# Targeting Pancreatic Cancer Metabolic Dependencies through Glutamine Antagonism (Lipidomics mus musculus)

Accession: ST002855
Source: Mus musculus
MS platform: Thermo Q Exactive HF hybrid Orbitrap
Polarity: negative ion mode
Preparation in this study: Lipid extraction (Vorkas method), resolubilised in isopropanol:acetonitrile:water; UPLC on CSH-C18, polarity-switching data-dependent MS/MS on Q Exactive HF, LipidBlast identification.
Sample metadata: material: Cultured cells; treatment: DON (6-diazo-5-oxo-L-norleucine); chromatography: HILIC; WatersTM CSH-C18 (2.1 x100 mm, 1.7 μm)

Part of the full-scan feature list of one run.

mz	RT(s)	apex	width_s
587.508	683	1.8e4	17
914.548	683	1.8e4	9
761.958	683	1.8e4	9
1464.148	683	1.6e4	6
1075.578	683	1.6e4	8
1001.574	683	1.4e4	10
1061.562	683	1.3e4	9
760.583	683	1.3e4	8
845.564	683	1.3e4	9
987.558	683	1.2e4	10
957.801	683	1.1e4	8
905.555	683	1.1e4	6
996.550	683	1.1e4	8
983.547	683	1.0e4	10
795.496	683	9.3e3	10
985.833	683	8.9e3	10
648.371	683	7.8e3	10
985.517	683	7.4e3	9
927.546	683	6.9e3	6
965.544	683	6.4e3	12
819.540	685	6.0e4	10
799.527	685	5.8e4	9
887.566	685	5.2e4	17
993.575	685	3.5e4	10
822.514	685	2.7e4	9
901.543	685	2.3e4	10
761.212	685	2.0e4	6
919.571	685	1.8e4	9
805.524	685	1.7e4	9
903.513	685	1.6e4	10
440.283	685	1.2e4	10
468.315	685	1.1e4	17
986.521	685	1.1e4	8
857.487	685	9.7e3	10
828.576	685	9.5e3	10
783.563	685	9.0e3	8
1069.561	685	8.6e3	8
1051.533	685	8.3e3	8
1010.566	685	7.4e3	9
797.493	685	6.7e3	10
